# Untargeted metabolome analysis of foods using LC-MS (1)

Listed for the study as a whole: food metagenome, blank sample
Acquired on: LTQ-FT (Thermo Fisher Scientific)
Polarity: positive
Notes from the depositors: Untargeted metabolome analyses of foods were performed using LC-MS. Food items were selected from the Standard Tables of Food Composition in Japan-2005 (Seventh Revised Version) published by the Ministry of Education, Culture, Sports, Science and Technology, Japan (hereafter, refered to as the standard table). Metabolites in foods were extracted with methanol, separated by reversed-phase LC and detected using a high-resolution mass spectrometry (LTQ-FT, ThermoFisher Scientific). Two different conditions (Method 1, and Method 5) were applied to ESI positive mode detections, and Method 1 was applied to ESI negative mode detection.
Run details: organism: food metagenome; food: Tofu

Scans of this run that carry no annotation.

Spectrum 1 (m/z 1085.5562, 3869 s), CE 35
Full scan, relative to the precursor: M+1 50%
high: m/z 999.281 / 1067.386
mid: m/z 492.004 / 691.550 / 879.262

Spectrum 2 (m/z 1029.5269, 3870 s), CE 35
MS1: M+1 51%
high: m/z 358.039 / 403.046 / 618.936 / 771.497

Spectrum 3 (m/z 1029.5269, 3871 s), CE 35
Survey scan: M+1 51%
high: m/z 287.689 / 380.455 / 794.279

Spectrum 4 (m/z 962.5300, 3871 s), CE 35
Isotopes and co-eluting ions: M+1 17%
high: m/z 600.099 / 602.669
mid: m/z 324.686 / 422.359 / 444.093 / 582.272 / 601.295 / 620.174 / 827.836 / 881.099
low: m/z 601.914

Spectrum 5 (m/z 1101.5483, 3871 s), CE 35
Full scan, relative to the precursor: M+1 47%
high: m/z 379.047 / 914.246 / 945.609 / 1015.524 / 1082.727 / 1090.249
mid: m/z 968.544 / 1047.218

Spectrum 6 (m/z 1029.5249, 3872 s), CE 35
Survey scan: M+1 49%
high: m/z 551.760 / 1012.216 / 1019.521

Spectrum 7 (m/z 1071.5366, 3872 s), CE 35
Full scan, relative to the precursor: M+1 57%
high: m/z 349.742 / 941.138 / 985.286 / 1035.379 / 1052.085
mid: m/z 337.772

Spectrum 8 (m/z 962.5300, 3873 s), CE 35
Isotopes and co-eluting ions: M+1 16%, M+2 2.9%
high: m/z 442.236 / 522.274 / 583.630 / 618.944 / 800.323 / 846.523
mid: m/z 441.260 / 463.322 / 601.410 / 617.285 / 631.599 / 944.480

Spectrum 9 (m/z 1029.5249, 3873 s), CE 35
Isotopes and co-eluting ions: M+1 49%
high: m/z 559.395 / 865.759 / 876.150

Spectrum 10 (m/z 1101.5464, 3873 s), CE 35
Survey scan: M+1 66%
high: m/z 521.212 / 546.030 / 1065.483
mid: m/z 361.477

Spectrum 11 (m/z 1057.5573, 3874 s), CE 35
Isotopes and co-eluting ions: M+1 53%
high: m/z 802.815 / 880.847
mid: m/z 543.159 / 697.351 / 988.777 / 1013.623

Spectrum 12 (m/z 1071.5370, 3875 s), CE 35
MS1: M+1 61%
high: m/z 730.212 / 985.583 / 1035.297

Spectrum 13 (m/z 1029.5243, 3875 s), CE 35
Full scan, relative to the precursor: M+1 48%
high: m/z 837.407 / 888.418 / 941.108

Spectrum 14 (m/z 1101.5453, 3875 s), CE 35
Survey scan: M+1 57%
high: m/z 674.122 / 694.645 / 847.004 / 1084.740 / 1092.594
mid: m/z 543.995

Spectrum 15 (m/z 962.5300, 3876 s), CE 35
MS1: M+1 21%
high: m/z 297.941 / 441.755 / 618.160 / 799.297 / 800.359 / 853.545
mid: m/z 424.512 / 559.344 / 601.489 / 602.233 / 780.858 / 885.642

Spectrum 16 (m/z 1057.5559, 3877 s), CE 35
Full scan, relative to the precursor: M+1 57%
high: m/z 947.561 / 1021.153 / 1038.995

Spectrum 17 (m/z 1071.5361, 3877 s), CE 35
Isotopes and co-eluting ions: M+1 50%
high: m/z 385.045 / 1053.141
mid: m/z 725.422 / 859.394

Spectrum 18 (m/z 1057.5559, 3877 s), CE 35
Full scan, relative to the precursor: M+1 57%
high: m/z 486.355 / 698.407 / 926.582 / 1021.789

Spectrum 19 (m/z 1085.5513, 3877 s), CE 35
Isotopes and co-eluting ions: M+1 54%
high: m/z 308.763 / 552.150 / 854.287 / 1000.526 / 1001.609 / 1056.484
mid: m/z 962.495 / 986.273

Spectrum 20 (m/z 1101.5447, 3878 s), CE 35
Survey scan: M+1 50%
high: m/z 674.500

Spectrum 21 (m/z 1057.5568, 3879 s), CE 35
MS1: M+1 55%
high: m/z 961.299 / 1003.439

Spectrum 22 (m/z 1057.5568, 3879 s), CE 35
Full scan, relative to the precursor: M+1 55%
high: m/z 486.330 / 611.596

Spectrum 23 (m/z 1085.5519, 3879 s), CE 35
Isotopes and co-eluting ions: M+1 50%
high: m/z 572.055 / 938.978 / 1068.566
mid: m/z 636.937 / 760.592 / 1000.379

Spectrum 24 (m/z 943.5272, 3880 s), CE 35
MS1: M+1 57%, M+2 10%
high: m/z 406.217 / 581.626 / 616.812 / 780.862 / 782.675 / 797.461 / 883.516 / 885.697 / 913.500
mid: m/z 427.970 / 925.540

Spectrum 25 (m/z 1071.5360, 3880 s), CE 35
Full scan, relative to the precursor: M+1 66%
high: m/z 288.810 / 361.028 / 626.883 / 776.416 / 998.555 / 1011.032

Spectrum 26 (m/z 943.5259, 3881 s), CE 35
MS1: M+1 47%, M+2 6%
high: m/z 422.150 / 599.190 / 623.273 / 688.249 / 825.247
mid: m/z 542.431

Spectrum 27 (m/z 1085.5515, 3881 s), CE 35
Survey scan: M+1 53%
high: m/z 511.015 / 1000.097 / 1000.706 / 1015.223
mid: m/z 433.252 / 630.487 / 636.756

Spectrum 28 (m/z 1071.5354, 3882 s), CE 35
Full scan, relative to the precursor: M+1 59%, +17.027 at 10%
high: m/z 910.992 / 976.666
mid: m/z 432.719 / 677.450 / 892.158 / 903.133 / 1036.569

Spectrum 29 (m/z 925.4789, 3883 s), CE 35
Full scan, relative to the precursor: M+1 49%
high: m/z 587.687 / 852.092 / 890.553 / 909.954
mid: m/z 429.097 / 569.444 / 853.498 / 888.645 / 907.046

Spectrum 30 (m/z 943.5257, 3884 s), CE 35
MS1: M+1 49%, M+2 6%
high: m/z 414.191 / 549.303 / 598.912 / 599.689 / 616.781 / 761.160 / 797.563 / 899.546 / 906.709

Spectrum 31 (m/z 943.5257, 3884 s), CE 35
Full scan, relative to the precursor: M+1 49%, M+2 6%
high: m/z 597.195 / 798.098 / 908.136 / 926.334

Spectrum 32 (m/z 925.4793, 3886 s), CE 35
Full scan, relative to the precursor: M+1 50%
high: m/z 517.345 / 793.957 / 888.036 / 907.668

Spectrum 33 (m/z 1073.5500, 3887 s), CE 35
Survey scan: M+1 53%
high: m/z 446.115
mid: m/z 585.577

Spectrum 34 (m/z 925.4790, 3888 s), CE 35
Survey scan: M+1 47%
high: m/z 339.114 / 568.019 / 631.640 / 907.280
mid: m/z 373.753 / 712.114 / 793.429

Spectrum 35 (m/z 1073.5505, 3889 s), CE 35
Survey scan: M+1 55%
high: m/z 567.287 / 941.385 / 1055.064

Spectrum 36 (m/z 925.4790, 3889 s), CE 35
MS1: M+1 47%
high: m/z 359.174 / 868.816 / 876.866 / 908.135

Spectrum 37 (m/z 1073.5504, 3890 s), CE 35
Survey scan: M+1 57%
high: m/z 541.080 / 598.407 / 887.633

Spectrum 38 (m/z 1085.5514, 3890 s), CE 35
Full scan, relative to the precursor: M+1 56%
high: m/z 293.852 / 345.710 / 629.386
mid: m/z 815.292

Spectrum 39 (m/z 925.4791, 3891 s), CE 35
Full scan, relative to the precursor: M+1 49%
high: m/z 666.470 / 707.499
mid: m/z 616.008 / 797.606

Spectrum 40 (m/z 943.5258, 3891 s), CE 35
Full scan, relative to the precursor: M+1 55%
high: m/z 323.171 / 534.761 / 561.165 / 584.475 / 887.416 / 909.478 / 926.535
mid: m/z 599.599 / 925.757

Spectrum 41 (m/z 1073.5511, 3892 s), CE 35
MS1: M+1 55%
high: m/z 968.588

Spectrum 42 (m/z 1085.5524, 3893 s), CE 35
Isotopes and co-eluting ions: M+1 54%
high: m/z 977.248

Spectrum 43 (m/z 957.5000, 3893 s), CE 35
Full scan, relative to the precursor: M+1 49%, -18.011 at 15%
high: m/z 499.173 / 811.451 / 912.589
mid: m/z 871.742

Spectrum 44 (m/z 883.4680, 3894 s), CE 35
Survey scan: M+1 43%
high: m/z 423.413 / 581.343
mid: m/z 599.240 / 702.924
low: m/z 365.407 / 395.852 / 405.481 / 485.725 / 509.222 / 580.737 / 667.639 / 721.378 / 724.490

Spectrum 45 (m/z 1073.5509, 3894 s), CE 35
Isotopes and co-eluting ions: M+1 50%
high: m/z 828.384 / 861.391 / 887.424 / 1024.361 / 1038.455
mid: m/z 930.891

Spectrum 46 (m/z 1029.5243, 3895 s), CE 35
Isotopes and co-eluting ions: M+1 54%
high: m/z 581.524
mid: m/z 491.320

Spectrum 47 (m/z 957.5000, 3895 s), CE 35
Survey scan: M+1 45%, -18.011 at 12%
high: m/z 421.202 / 438.884 / 810.917 / 820.664 / 894.701 / 925.293

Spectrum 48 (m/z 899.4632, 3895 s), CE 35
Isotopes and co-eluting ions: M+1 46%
high: m/z 485.492 / 837.165
mid: m/z 406.901 / 597.177 / 615.212 / 632.637 / 643.257
low: m/z 287.211 / 439.794 / 646.369 / 661.193 / 786.495 / 787.214 / 863.554

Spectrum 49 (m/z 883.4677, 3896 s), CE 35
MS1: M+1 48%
high: m/z 423.313 / 581.324
mid: m/z 405.336 / 526.960 / 599.476
low: m/z 417.126 / 509.216 / 685.334 / 702.552 / 703.370

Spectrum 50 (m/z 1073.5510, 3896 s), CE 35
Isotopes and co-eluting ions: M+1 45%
high: m/z 674.024 / 938.298

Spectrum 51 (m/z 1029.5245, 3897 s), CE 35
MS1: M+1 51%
high: m/z 968.388 / 1011.640
mid: m/z 990.060

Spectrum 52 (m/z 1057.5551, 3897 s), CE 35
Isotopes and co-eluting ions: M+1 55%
high: m/z 590.405 / 655.220 / 996.669

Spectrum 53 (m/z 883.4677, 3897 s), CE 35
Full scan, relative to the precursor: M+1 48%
high: m/z 423.386 / 424.408 / 581.486 / 582.369 / 600.384
mid: m/z 405.385 / 406.400 / 527.453 / 599.509 / 702.873
low: m/z 490.453 / 525.752 / 528.221 / 543.949 / 639.564 / 685.326 / 704.078 / 730.668 / 768.639 / 778.995 / 787.332 / 864.078

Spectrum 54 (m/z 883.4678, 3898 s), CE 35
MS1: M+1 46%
high: m/z 423.345 / 581.489
mid: m/z 405.408 / 580.844 / 599.340 / 702.949
low: m/z 441.173 / 509.337 / 526.890 / 527.528

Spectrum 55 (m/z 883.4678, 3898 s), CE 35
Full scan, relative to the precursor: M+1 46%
high: m/z 423.357 / 424.410 / 581.200 / 582.365
mid: m/z 405.415 / 406.299 / 599.387 / 600.310 / 686.382 / 703.953 / 866.416
low: m/z 365.369 / 402.139 / 419.186 / 446.007 / 470.215 / 510.189 / 527.930 / 685.172 / 724.812 / 794.268 / 829.405

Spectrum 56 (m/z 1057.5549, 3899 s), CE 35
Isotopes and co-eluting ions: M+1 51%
high: m/z 579.832

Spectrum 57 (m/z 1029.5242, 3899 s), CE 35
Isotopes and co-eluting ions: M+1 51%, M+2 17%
high: m/z 430.999 / 966.627

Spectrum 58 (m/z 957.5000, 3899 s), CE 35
high: m/z 275.575 / 777.233
mid: m/z 715.450

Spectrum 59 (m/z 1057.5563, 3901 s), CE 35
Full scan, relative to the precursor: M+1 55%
high: m/z 405.665

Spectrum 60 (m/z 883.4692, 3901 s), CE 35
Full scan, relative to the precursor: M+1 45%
high: m/z 423.409 / 424.447 / 581.352 / 582.334
mid: m/z 406.302 / 508.935 / 526.991 / 600.103 / 686.746
low: m/z 283.691 / 403.230 / 416.927 / 509.686 / 599.137 / 685.132 / 686.090 / 703.018 / 704.239 / 722.158 / 866.578
